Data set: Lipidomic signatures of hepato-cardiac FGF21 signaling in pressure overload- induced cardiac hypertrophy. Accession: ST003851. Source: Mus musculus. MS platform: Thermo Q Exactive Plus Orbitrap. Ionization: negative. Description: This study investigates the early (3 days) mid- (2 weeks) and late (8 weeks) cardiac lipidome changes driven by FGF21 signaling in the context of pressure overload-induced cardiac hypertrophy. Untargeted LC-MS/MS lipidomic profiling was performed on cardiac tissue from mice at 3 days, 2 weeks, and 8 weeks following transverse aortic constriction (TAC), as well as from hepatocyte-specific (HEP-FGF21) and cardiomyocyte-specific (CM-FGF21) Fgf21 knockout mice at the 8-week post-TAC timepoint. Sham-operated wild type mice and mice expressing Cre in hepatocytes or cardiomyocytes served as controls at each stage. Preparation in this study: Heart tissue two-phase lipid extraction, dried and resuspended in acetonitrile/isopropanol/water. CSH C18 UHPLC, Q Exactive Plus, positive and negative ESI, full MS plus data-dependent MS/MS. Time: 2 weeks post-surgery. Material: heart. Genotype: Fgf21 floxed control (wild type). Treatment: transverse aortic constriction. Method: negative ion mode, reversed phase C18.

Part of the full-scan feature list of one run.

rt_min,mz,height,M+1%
9.17,257.0051,7.5e4,-
9.17,397.0117,6.5e4,-
9.17,236.9986,6.3e4,-
9.18,918.5547,3.1e5,-
9.18,200.1184,1.1e5,-
9.18,201.9400,1.0e5,-
9.18,483.0456,9.4e4,-
9.18,204.9885,8.8e4,-
9.18,920.5599,7.7e4,-
9.18,164.8942,7.6e4,-
9.18,527.0151,7.2e4,-
9.18,227.9727,6.4e4,-
9.19,187.9771,2.2e5,-
9.19,170.9863,1.6e5,-
9.19,355.0203,1.6e5,-
9.19,821.5663,1.2e5,51
9.19,283.0013,1.1e5,-
9.19,265.0106,1.0e5,-
9.19,657.0563,9.5e4,-
9.19,234.9996,9.2e4,-
9.19,796.5459,8.6e4,-
9.19,477.0181,8.2e4,-
9.19,824.5820,7.6e4,-
9.19,483.0089,7.4e4,-
9.19,489.0183,7.1e4,-
9.19,525.0557,7.0e4,-
9.19,365.0052,6.7e4,-
9.19,315.0079,6.7e4,-
9.19,834.5667,6.6e4,-
9.19,1236.0253,6.6e4,-
9.19,264.9909,6.5e4,-
9.19,591.0281,6.5e4,-
9.20,176.9969,1.2e5,-
9.20,955.5088,1.1e5,-
9.20,212.9973,9.1e4,-
9.20,908.4603,7.5e4,-
9.20,399.0269,7.4e4,-
9.20,403.0214,6.5e4,-
9.22,850.5612,2.5e5,-
9.22,752.5520,1.9e5,-
